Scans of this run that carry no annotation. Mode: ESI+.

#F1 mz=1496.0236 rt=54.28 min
1439.2139=12 1438.1979=6 946.7795=6 944.6930=4 920.7443=5 777.6414=5 776.6749=12 775.7256=9 764.6137=14 763.6571=53
762.6364=100 761.6362=69 760.6385=25 751.5687=9 750.6699=15 749.6106=14 748.6799=5 738.6213=14 737.6011=47 736.6341=82
735.6516=69 734.6078=31

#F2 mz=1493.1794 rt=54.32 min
945.6763=28 944.6255=100 943.5945=54 864.7811=3 776.6013=3 775.6306=7 774.5806=4 762.6135=15 761.5801=63 760.5677=53
745.7119=2 733.6597=10 732.6136=46 731.6090=36

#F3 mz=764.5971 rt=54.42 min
764.5961=4 187.0806=11 186.0772=47 185.0766=42 184.0729=100

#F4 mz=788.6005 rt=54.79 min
690.6122=20 647.5057=6 603.4266=3 587.5312=4 550.4656=4 505.4875=7 446.2753=8 186.1373=35 184.9186=22 183.9521=100

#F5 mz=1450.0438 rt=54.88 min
948.7491=16 947.8624=26 946.9886=16 750.4064=6 726.5077=77 725.5692=100 724.5027=72 708.5509=4 707.5305=4 584.5553=22
583.5200=7 485.2886=3 366.2411=6 365.3049=18 364.3514=22 363.2344=2 362.2331=9 361.2828=9

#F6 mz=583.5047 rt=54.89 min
567.6960=6 547.5896=42 509.4698=31 468.4121=10 345.2567=9 344.2040=10 329.4049=19 287.2662=8 279.2844=100 269.2309=22
267.3365=13 261.2858=18 203.0349=5 199.1166=6 159.1181=18 145.1293=4

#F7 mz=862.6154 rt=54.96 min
844.6646=7 805.6138=2 782.8301=4 775.5736=4 705.7600=4 696.0475=3 677.7400=4 655.8062=4 651.6266=28 620.6974=3
551.4088=3 207.9708=5 186.0686=15 185.0399=36 183.9975=100

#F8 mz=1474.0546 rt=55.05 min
1455.1661=9 1413.7255=5 1412.9261=13 1314.2743=3 972.8206=6 972.1975=5 946.9352=5 874.8651=9 864.6161=6 782.7446=6
750.5864=100 737.5496=6 735.4747=8 725.4757=3 724.6278=37 609.6204=4 583.5366=3 484.4260=8 420.1796=4 390.3625=6
387.3260=15 364.2461=11

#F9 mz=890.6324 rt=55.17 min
872.6224=13 848.5804=3 847.6948=40 811.0602=2 808.6865=100 792.8884=13 749.6652=26 748.9817=4 718.5936=4 705.6320=83
651.6482=9 630.6165=3 605.7838=5 604.6089=24 603.6023=13 530.2794=3 506.4332=3 505.3203=2 501.9855=5 395.3619=4
367.3986=2 292.1016=4

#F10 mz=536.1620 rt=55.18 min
415.0354=30 359.0276=16 355.0687=3 344.9754=31 341.0168=9 326.9646=6 299.0609=100 281.0504=75 239.0943=6 225.0423=6
223.0630=11 221.0837=14 167.0550=17 149.0445=66 147.0652=3

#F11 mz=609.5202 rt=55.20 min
591.6555=88 573.8082=35 567.5964=28 553.4915=26 552.7289=49 511.4325=22 457.3770=37 443.2407=34 397.4443=38 307.3407=21
303.2331=22 287.2436=72 269.2611=100 263.1505=23 257.2490=38 229.1584=42 215.1992=24 209.0892=19 199.0461=24 189.1310=18
155.0912=21 147.1182=25

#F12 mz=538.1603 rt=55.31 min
417.0338=40 361.0250=19 359.0272=6 346.9736=39 345.9757=10 344.9752=14 343.0153=9 328.9634=8 301.0579=83 300.0615=33
299.0609=72 283.0473=62 282.0506=25 281.0505=55 225.0447=9 223.0672=11 221.0839=14 169.0515=7 167.0550=24 151.0412=27
150.0433=14 149.0445=100

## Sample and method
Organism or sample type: Mus musculus
Instrument: LTQ Orbitrap Velos
Study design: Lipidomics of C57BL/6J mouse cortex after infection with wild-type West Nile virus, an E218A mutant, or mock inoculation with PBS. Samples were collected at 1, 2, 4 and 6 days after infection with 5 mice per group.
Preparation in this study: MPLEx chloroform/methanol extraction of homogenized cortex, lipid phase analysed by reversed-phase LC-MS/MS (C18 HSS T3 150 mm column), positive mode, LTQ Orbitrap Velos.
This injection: strain: C57BL/6J; method: LC-MS/MS lipidomics, positive mode, C18 150 mm; material: brain cortex; treatment: wild-type West Nile virus; extract: MPLEx chloroform/methanol, lipid phase; time: 2 days
Dataset: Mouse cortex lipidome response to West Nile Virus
